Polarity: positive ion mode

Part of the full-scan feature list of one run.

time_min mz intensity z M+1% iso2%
1.15 145.002 4.2e3 - - -
1.16 282.907 2.7e3 - - -
1.16 239.966 4.0e3 - - -
1.17 175.047 3.5e3 - - -
1.18 236.995 4.0e3 - - -
1.18 241.979 3.5e3 - - -
1.19 325.917 3.4e3 - - -
1.19 255.945 9.8e3 - - -
1.19 257.975 6.8e3 1 23 -
1.20 158.962 8.0e3 - - -
1.20 220.023 6.2e3 - - -
1.20 272.936 5.6e3 - - -
1.21 137.973 2.9e3 - - -
1.22 257.979 7.2e3 1 20 -
1.23 307.907 3.7e3 - - -
1.23 146.978 3.4e3 - - -
1.23 216.086 3.2e3 - - -
1.24 218.977 5.1e3 - - -
1.24 129.979 4.2e3 - - -
1.24 239.969 4.2e3 - - -
1.25 269.106 1.2e4 - - -
1.25 176.556 4.6e3 - - -
1.25 291.086 2.7e3 - - -
1.25 230.889 2.6e3 - - -
1.26 274.968 4.0e3 - - -
1.26 174.052 2.6e3 - - -
1.26 272.933 5.0e3 - - -
1.26 282.907 2.7e3 - - -
1.26 339.072 2.6e3 1 28 -
1.27 137.970 3.4e3 - - -
1.27 308.955 2.7e3 - - -
1.27 279.910 3.9e3 - - -
1.27 171.993 2.8e3 - - -
1.28 126.991 4.6e3 - - -
1.28 289.927 4.4e3 - - -
1.28 182.985 4.0e3 - - -
1.29 274.965 3.4e3 - - -
1.30 218.151 1.4e4 - - -
1.30 272.936 5.8e3 - - -
1.30 218.974 4.7e3 - - -
1.30 230.893 2.6e3 - - -
1.32 255.945 9.4e3 - - -
1.33 232.930 6.3e3 - - -
1.33 185.115 6.1e3 - - -
1.34 129.981 4.2e3 - - -
1.35 220.166 4.0e3 - - -
1.35 230.889 2.6e3 - - -
1.36 232.927 6.3e3 - - -
1.37 236.999 4.2e3 - - -
1.37 274.965 3.6e3 - - -
1.37 279.910 3.6e3 1 31 -
1.37 271.916 2.7e3 - - -
1.38 220.023 6.3e3 - - -
1.38 126.991 5.0e3 - - -
1.38 218.974 4.4e3 - - -
1.38 255.010 3.6e3 - - -
1.39 146.977 3.5e3 - - -
1.40 325.914 3.0e3 - - -
1.41 195.961 5.0e3 - - -
1.42 126.994 4.2e3 - - -
1.42 218.977 5.0e3 - - -
1.44 274.965 3.7e3 - - -
1.45 145.004 3.6e3 - - -
1.46 229.152 3.9e3 - - -
1.46 132.902 3.1e3 - - -
1.46 412.077 3.0e3 - - -
1.46 284.099 1.2e4 - - -
1.46 322.055 8.3e3 - - -
1.46 339.067 2.6e3 - - -
1.47 119.035 4.6e3 - - -
1.47 135.030 4.0e3 - - -
1.47 193.003 3.9e3 - - -
1.47 269.089 3.5e3 - - -
1.47 368.051 2.8e3 - - -
1.47 159.028 1.2e4 - - -
1.47 220.999 1.1e4 - - -
1.47 574.161 3.8e3 - - -
1.47 429.069 3.1e3 - - -
1.47 370.030 2.6e3 - - -
1.48 353.041 1.6e4 1 16 -
1.48 371.050 5.6e3 - - -
1.48 236.999 3.9e3 - - -
1.48 154.021 2.8e3 - - -
1.48 272.933 5.0e3 - - -
1.48 261.898 3.2e3 - - -
1.49 388.038 2.8e3 - - -
1.49 256.954 2.8e3 - - -
1.49 237.989 2.7e3 - - -
1.49 130.016 4.1e3 - - -
1.49 255.010 3.7e3 - - -
1.49 104.010 2.6e3 - - -
1.51 173.929 2.9e3 - - -
1.52 188.919 1.4e4 - - -
1.52 77.037 1.4e4 - - -
1.52 163.026 1.3e4 - - -
1.52 100.111 1.1e4 - - -
1.52 231.907 1.0e4 - - -
1.52 151.035 9.8e3 - - -
1.52 350.832 9.7e3 - - -
1.52 77.043 6.1e3 - - -
1.53 257.979 7.0e3 - - -
1.53 185.023 6.7e3 - - -
1.53 218.974 4.9e3 - - -
1.53 307.907 4.2e3 - - -
1.53 309.940 2.6e3 - - -
1.54 220.166 3.5e3 - - -
1.54 216.086 3.2e3 - - -
1.55 137.974 2.9e3 - - -
1.56 145.000 3.5e3 - - -
1.56 261.898 3.2e3 - - -
1.57 146.976 3.5e3 - - -
1.57 145.005 4.0e3 - - -
1.58 255.945 8.5e3 - - -
1.58 236.995 4.1e3 - - -
1.59 173.927 2.8e3 - - -
1.60 220.023 6.3e3 - - -
1.60 137.971 3.2e3 - - -
1.61 218.974 4.9e3 - - -
1.61 130.016 3.8e3 - - -
1.62 255.942 8.2e3 - - -
1.63 236.999 4.3e3 - - -
1.63 279.907 3.2e3 - - -
1.64 220.169 3.8e3 - - -
1.64 263.932 2.7e3 - - -
1.65 185.560 3.9e3 - - -
1.65 236.995 4.0e3 - - -
1.65 255.010 3.8e3 - - -
1.65 229.142 2.6e3 - - -
1.66 308.955 2.8e3 - - -
1.66 195.961 5.4e3 - - -
1.66 282.907 2.8e3 - - -
1.67 129.979 3.7e3 - - -
1.69 325.918 3.7e3 - - -
1.70 145.000 4.1e3 - - -
1.70 130.017 4.0e3 - - -
1.71 357.077 3.5e3 - - -
1.71 147.990 2.8e3 - - -
1.71 79.018 8.3e3 - - -
1.71 230.889 2.6e3 - - -
1.72 187.057 6.4e3 - - -
1.72 171.993 2.9e3 - - -
1.73 273.955 1.5e4 - - -
1.73 290.945 9.2e3 - - -
1.73 220.023 8.6e3 - - -
1.73 162.007 5.1e3 - - -
1.73 216.086 3.0e3 - - -
1.74 118.123 1.1e4 - - -
1.74 274.965 4.1e3 - - -
1.74 203.034 1.0e4 - - -
1.74 257.979 7.7e3 - - -
1.74 241.979 3.3e3 - - -
1.75 220.026 7.7e3 - - -
1.76 195.966 4.3e3 - - -
1.77 293.074 5.8e3 - - -
1.77 134.117 1.3e4 1 8 -
1.77 145.003 4.1e3 - - -
1.79 236.999 4.0e3 - - -
1.79 279.910 3.2e3 - - -
1.80 241.979 3.4e3 - - -
1.80 307.905 3.3e3 - - -
1.81 272.936 5.2e3 - - -
1.81 218.977 5.0e3 - - -
1.81 220.166 3.1e3 - - -
1.81 160.987 1.6e4 - - -
1.82 274.968 3.8e3 - - -
1.83 279.096 6.0e3 - - -
1.83 156.044 6.0e3 - - -
1.83 246.206 4.9e3 - - -
1.83 192.066 3.8e3 - - -
1.84 162.007 4.1e3 - - -
1.84 274.965 3.5e3 - - -
1.84 174.052 2.7e3 - - -
1.85 231.910 5.3e3 - - -
1.86 195.965 4.4e3 - - -
1.87 630.085 2.7e3 - - -
1.87 136.062 7.4e3 - - -
1.87 346.036 6.1e3 - - -
1.87 355.040 5.5e3 2 25 -
1.87 112.051 5.2e3 - - -
1.87 542.065 4.4e3 - - -
1.88 167.013 1.2e4 - - -
1.88 236.995 4.3e3 - - -
1.88 153.040 5.6e3 - - -
1.89 152.057 7.4e3 - - -
1.89 247.167 5.5e3 - - -
1.89 124.087 5.3e3 - - -
1.89 479.577 4.1e3 2 53 -
1.89 354.029 3.8e3 2 32 -
1.89 145.004 3.7e3 - - -
1.90 263.068 6.5e3 - - -
1.90 149.060 1.4e4 1 9 -
1.90 267.029 6.5e3 - - -
1.90 310.177 3.2e3 1 30 -
1.90 654.097 3.2e3 - - -
1.91 95.049 1.7e4 1 9 -
1.91 118.065 1.3e4 - - -
1.91 91.054 6.3e3 - - -
1.91 333.991 6.2e3 - - -
1.91 102.046 5.9e3 - - -
1.91 119.072 4.9e3 - - -
